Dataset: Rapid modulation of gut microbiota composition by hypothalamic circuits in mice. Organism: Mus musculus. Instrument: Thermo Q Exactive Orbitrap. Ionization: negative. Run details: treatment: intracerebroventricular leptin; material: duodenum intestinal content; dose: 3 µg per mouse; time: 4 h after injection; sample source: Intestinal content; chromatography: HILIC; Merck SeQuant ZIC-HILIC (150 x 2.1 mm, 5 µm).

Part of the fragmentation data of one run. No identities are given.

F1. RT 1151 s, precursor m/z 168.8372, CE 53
M/Z	INTENSITY %
51.331	30
67.454	37
67.910	41
79.168	41
139.913	42
159.345	38
168.838	100

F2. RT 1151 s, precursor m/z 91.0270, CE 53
M/Z	INTENSITY %
65.726	75
70.701	78
80.736	96
85.917	100

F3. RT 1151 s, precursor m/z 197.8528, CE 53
M/Z	INTENSITY %
61.988	100
68.996	5
71.042	3
91.991	6
123.068	4

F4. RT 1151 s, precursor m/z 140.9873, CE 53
M/Z	INTENSITY %
51.277	45
66.855	45
91.990	100

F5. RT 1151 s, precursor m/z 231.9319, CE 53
M/Z	INTENSITY %
61.988	100
91.992	43
99.927	27
100.962	18
138.976	22
204.997	25

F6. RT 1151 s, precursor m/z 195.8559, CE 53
M/Z	INTENSITY %
54.943	4
61.988	100
71.964	4
91.992	10

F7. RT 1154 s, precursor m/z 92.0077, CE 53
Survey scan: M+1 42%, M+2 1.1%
M/Z	INTENSITY %
55.476	88
56.824	87
58.723	99
59.155	80
69.363	100
77.995	84

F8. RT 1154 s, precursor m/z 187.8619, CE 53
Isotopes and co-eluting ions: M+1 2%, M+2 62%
M/Z	INTENSITY %
61.988	100
141.869	63
159.880	40
187.862	6

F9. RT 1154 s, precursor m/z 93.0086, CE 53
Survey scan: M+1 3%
M/Z	INTENSITY %
55.428	72
57.625	74
59.839	73
65.999	90
66.367	79
71.954	90
83.305	84
93.010	100

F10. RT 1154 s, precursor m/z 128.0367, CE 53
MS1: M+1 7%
M/Z	INTENSITY %
51.732	10
60.310	11
82.030	11
91.990	28
99.499	13
110.692	13
128.037	100

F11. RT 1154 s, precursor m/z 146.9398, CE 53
M/Z	INTENSITY %
61.988	100

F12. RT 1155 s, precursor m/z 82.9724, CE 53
M/Z	INTENSITY %
58.361	100

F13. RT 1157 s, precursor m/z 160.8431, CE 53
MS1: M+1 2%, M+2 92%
M/Z	INTENSITY %
50.798	5
64.117	4
65.417	5
72.829	5
89.039	5
91.990	9
123.317	4
126.269	5
144.363	5
160.843	100

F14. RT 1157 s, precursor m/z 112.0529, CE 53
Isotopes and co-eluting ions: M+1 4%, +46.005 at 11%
M/Z	INTENSITY %
53.611	4
62.604	5
85.493	5
91.990	6
112.053	100

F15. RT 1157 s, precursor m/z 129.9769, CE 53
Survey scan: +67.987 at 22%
M/Z	INTENSITY %
61.988	100
91.991	3
95.864	3
106.096	3

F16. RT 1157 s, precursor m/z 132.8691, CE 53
M/Z	INTENSITY %
68.996	52
82.102	11
115.005	16
132.869	100

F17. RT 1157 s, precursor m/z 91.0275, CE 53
M/Z	INTENSITY %
53.013	73
53.428	100
55.140	87
56.561	78
56.807	87
72.544	91
81.552	90
88.729	83

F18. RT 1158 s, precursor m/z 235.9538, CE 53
M/Z	INTENSITY %
54.204	5
55.851	6
61.988	100
74.086	5
83.643	5
91.990	11
111.318	5
116.588	5

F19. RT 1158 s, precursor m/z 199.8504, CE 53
M/Z	INTENSITY %
53.018	5
53.665	5
61.988	100
85.485	6
91.990	8
94.752	6
166.246	8

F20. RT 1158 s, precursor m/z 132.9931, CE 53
M/Z	INTENSITY %
53.959	20
68.996	100
71.014	32
115.005	32

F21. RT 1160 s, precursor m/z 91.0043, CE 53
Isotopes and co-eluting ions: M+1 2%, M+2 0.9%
M/Z	INTENSITY %
53.006	100

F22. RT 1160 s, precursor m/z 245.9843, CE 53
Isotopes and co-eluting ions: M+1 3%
M/Z	INTENSITY %
61.988	100

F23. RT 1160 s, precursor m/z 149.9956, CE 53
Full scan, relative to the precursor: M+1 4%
M/Z	INTENSITY %
57.182	85
65.889	68
93.404	75
104.389	92
106.006	100
109.517	85
117.446	81
136.223	81
149.997	87

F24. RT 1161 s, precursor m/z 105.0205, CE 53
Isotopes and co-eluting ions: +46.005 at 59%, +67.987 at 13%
M/Z	INTENSITY %
57.775	9
59.014	100
59.828	9
62.859	11
70.434	9
71.844	11
91.991	12

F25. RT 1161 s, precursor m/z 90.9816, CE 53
M/Z	INTENSITY %
54.688	100
56.267	91
61.621	78
79.777	82

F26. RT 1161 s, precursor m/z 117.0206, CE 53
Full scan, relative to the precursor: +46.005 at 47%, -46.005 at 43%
M/Z	INTENSITY %
55.025	18
73.030	100
99.927	32
117.021	32

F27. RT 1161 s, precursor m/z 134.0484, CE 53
M/Z	INTENSITY %
55.053	16
55.929	17
56.075	17
91.992	24
98.956	17
107.038	46
134.049	100

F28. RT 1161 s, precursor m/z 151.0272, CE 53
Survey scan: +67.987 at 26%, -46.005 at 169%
M/Z	INTENSITY %
86.727	91
98.287	84
117.547	80
129.131	88
151.028	100

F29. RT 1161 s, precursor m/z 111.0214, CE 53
M/Z	INTENSITY %
59.742	52
62.104	66
62.833	57
70.241	53
71.688	63
73.063	59
75.208	69
85.524	65
111.021	100

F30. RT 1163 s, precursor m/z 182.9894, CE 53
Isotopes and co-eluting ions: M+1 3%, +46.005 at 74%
M/Z	INTENSITY %
68.996	100
112.987	24

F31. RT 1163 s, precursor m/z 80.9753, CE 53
M/Z	INTENSITY %
50.672	80
73.344	100

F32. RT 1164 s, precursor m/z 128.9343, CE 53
M/Z	INTENSITY %
56.720	11
84.944	100
91.991	24
112.916	13

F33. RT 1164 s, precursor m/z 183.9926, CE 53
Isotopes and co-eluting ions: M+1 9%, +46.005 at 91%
M/Z	INTENSITY %
57.976	19
68.996	100
69.999	42
70.005	6
97.117	8
113.990	22

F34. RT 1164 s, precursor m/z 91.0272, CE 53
M/Z	INTENSITY %
53.579	85
65.813	100

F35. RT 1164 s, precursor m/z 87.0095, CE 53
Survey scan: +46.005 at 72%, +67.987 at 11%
M/Z	INTENSITY %
54.680	86
76.042	100

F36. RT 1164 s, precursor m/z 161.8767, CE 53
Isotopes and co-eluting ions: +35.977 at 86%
M/Z	INTENSITY %
61.988	48
91.992	50
143.867	100
161.876	60

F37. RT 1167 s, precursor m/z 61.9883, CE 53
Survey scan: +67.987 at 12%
M/Z	INTENSITY %
61.988	100

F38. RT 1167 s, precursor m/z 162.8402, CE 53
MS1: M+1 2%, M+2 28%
M/Z	INTENSITY %
61.988	15
82.061	3
91.992	4
162.841	100

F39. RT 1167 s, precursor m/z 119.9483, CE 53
M/Z	INTENSITY %
55.520	4
57.297	4
59.170	4
61.988	100
78.560	5
80.836	5
87.207	5
91.990	9
117.843	5

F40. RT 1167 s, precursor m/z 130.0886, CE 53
M/Z	INTENSITY %
61.988	100
88.041	4
91.993	3
130.089	3

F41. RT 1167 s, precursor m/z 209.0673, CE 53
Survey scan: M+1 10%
M/Z	INTENSITY %
57.035	38
61.988	68
91.988	58
91.993	100
144.992	58

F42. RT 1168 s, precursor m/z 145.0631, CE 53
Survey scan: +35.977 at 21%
M/Z	INTENSITY %
55.836	77
84.600	88
89.057	97
91.994	100
94.747	79
95.558	87

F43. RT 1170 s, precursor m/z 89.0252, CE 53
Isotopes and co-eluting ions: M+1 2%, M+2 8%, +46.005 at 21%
M/Z	INTENSITY %
52.382	2
52.823	2
57.687	2
59.450	3
75.728	2
87.010	3
89.025	100

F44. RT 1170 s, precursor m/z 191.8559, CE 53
M/Z	INTENSITY %
61.988	100
91.990	11
145.863	46
163.874	34

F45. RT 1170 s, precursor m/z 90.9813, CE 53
M/Z	INTENSITY %
51.796	69
56.626	64
60.280	73
70.270	70
76.013	76
76.039	100

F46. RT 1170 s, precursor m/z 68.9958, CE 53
M/Z	INTENSITY %
56.396	100

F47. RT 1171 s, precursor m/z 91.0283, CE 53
M/Z	INTENSITY %
60.660	67
62.769	72
65.832	83
79.632	76
85.844	80
86.725	100

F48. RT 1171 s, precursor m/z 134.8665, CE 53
M/Z	INTENSITY %
65.015	30
66.010	17
85.936	5
89.025	19
92.026	100
134.867	40

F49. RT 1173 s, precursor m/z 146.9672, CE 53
M/Z	INTENSITY %
61.988	100

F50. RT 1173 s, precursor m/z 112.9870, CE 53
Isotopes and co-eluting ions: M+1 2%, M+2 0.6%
M/Z	INTENSITY %
68.996	100
112.987	3

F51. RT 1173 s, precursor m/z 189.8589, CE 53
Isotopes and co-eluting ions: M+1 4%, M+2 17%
M/Z	INTENSITY %
61.988	100
91.992	2
143.867	68
161.877	45
189.859	8

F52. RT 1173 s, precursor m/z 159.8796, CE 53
M/Z	INTENSITY %
61.988	100
62.016	10
62.081	10
69.993	10
141.870	76
159.880	45

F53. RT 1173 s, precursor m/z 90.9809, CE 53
M/Z	INTENSITY %
60.551	90
70.094	97
74.008	99
83.593	100

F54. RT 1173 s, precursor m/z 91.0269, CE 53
M/Z	INTENSITY %
50.659	74
66.522	83
72.547	81
74.531	100
85.091	77
88.162	87

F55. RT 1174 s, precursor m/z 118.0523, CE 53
M/Z	INTENSITY %
60.326	40
72.009	50
73.625	51
74.025	100
74.752	43
79.422	55
115.339	53
118.052	73

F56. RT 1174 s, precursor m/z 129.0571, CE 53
M/Z	INTENSITY %
50.957	13
54.279	14
70.071	15
83.295	14
84.944	100
118.715	17

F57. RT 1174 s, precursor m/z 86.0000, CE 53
M/Z	INTENSITY %
67.927	36
86.000	100

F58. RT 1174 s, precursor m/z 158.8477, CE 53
M/Z	INTENSITY %
82.225	41
91.989	56
94.812	43
96.438	41
96.533	54
98.695	42
115.701	39
130.139	43
131.689	52
158.848	100

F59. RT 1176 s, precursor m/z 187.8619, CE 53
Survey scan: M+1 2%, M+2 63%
M/Z	INTENSITY %
61.988	100
141.869	62
159.880	44
187.862	7

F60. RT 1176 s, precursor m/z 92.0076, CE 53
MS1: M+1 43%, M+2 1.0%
M/Z	INTENSITY %
59.775	77
65.038	95
68.648	88
81.329	88
85.084	87
86.395	100

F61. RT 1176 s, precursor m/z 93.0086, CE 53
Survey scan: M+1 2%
M/Z	INTENSITY %
51.973	100
56.422	91

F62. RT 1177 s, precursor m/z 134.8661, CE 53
M/Z	INTENSITY %
65.015	45
66.010	14
89.025	17
91.991	9
92.026	100
134.867	58

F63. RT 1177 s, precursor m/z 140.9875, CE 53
M/Z	INTENSITY %
51.201	45
91.992	100

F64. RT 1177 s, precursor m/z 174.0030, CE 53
M/Z	INTENSITY %
61.988	100
91.993	10
129.141	8
148.163	7

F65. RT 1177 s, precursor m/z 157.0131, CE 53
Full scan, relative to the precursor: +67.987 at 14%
M/Z	INTENSITY %
61.065	34
79.000	41
82.060	36
89.025	100
91.990	92
105.851	43
109.132	40
114.133	39

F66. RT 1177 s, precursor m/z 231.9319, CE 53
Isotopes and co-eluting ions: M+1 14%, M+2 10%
M/Z	INTENSITY %
61.988	100
99.927	22
174.751	17
183.924	18

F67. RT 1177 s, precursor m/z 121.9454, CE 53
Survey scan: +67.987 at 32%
M/Z	INTENSITY %
61.988	100
91.992	11
94.031	20
95.860	12

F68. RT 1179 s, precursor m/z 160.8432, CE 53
M/Z	INTENSITY %
54.025	2
91.991	6
129.892	3
160.843	100

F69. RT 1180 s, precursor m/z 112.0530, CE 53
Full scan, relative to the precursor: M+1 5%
M/Z	INTENSITY %
60.052	5
84.096	5
91.990	6
112.053	100

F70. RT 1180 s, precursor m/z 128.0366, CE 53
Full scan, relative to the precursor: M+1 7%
M/Z	INTENSITY %
50.897	8
91.992	21
121.979	12
128.037	100

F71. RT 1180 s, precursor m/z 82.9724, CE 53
M/Z	INTENSITY %
55.694	95
63.920	94
65.219	89
65.289	86
65.515	96
75.460	100
77.432	91
78.919	100

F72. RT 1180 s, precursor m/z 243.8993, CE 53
M/Z	INTENSITY %
51.517	12
55.029	13
60.593	14
61.988	100
74.368	19
94.723	15
162.139	19
197.381	15

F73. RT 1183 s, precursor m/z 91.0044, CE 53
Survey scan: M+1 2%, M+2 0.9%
M/Z	INTENSITY %
62.703	98
69.916	99
71.968	89
77.596	93
77.601	100
79.648	94
81.825	99

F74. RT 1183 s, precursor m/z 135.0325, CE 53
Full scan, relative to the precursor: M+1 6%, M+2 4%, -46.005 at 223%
M/Z	INTENSITY %
65.015	37
66.010	17
89.025	16
92.026	100
135.033	61

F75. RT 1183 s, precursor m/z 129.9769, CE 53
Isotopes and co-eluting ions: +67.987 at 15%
M/Z	INTENSITY %
55.824	2
61.988	100
72.374	3
81.170	3
86.019	3
91.992	3
123.274	3

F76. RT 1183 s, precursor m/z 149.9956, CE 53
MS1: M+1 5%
M/Z	INTENSITY %
56.268	88
62.762	86
64.464	100
68.757	88
93.767	92

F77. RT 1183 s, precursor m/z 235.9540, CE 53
M/Z	INTENSITY %
61.988	100
89.209	5
106.655	6
116.974	6
214.739	5

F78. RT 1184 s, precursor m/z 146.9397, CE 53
M/Z	INTENSITY %
61.988	100

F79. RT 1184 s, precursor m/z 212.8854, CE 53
M/Z	INTENSITY %
51.051	15
61.988	71
91.990	27
120.900	100

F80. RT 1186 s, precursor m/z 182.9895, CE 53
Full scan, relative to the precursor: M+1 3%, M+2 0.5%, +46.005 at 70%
M/Z	INTENSITY %
68.996	100
112.987	26

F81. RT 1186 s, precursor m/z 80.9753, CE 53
M/Z	INTENSITY %
57.249	85
57.260	93
61.358	98
61.738	100

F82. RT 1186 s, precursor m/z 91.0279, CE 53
M/Z	INTENSITY %
51.812	100
66.634	84

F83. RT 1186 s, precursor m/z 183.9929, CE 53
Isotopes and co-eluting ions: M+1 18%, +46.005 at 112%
M/Z	INTENSITY %
57.976	17
68.996	100
69.999	62
70.005	8
91.991	11
112.986	9
113.990	17
126.883	8

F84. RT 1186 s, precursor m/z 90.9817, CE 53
M/Z	INTENSITY %
51.060	76
57.020	89
59.025	80
73.988	100
74.028	80
75.052	91
76.876	88
83.079	82
85.068	91
89.078	77

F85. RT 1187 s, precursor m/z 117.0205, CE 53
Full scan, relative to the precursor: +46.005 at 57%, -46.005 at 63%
M/Z	INTENSITY %
73.030	100
73.068	16
99.927	23
117.020	19

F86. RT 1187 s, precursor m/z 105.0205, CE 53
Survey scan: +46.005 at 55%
M/Z	INTENSITY %
51.190	7
51.918	7
52.457	7
58.615	7
59.014	100
60.149	7
70.598	9
81.094	8

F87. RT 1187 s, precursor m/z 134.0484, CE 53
M/Z	INTENSITY %
68.954	20
91.991	31
92.026	22
94.938	22
107.038	28
134.049	100

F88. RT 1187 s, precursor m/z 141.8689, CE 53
M/Z	INTENSITY %
70.013	100

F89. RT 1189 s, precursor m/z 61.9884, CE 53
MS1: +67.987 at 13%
M/Z	INTENSITY %
61.988	100

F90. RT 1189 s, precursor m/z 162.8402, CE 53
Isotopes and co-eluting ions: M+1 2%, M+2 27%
M/Z	INTENSITY %
61.988	15
91.994	4
118.008	4
121.145	3
162.840	100

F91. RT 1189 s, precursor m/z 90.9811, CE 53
M/Z	INTENSITY %
61.263	100
65.234	83
67.940	75
70.885	79
73.316	95

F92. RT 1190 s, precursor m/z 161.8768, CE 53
M/Z	INTENSITY %
54.950	14
107.936	19
143.866	100
161.877	63

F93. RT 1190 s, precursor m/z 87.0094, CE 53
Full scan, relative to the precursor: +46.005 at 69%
M/Z	INTENSITY %
59.436	85
59.735	71
67.105	83
78.080	88
87.010	100

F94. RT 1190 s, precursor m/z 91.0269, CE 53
M/Z	INTENSITY %
59.095	92
64.321	88
79.313	86
86.737	100

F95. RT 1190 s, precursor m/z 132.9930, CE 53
M/Z	INTENSITY %
68.996	100
71.014	31
91.988	22
91.993	35
108.918	22
115.005	33

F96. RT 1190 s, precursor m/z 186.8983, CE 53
M/Z	INTENSITY %
61.988	100
91.990	16
122.895	46
186.898	11

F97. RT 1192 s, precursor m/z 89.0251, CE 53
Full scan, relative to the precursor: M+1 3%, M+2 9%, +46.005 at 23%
M/Z	INTENSITY %
52.446	2
54.385	2
61.852	2
69.820	3
73.592	3
89.025	100

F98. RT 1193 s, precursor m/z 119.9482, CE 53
M/Z	INTENSITY %
55.496	5
61.988	100
90.156	5
91.991	9
96.968	5

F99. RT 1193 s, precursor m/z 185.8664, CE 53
M/Z	INTENSITY %
57.976	19
61.988	100
91.989	16
91.994	10
139.875	53
157.884	25
185.867	13

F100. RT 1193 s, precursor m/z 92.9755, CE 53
M/Z	INTENSITY %
51.165	86
54.554	82
54.776	87
57.070	86
58.529	86
63.275	84
65.445	99
82.218	100
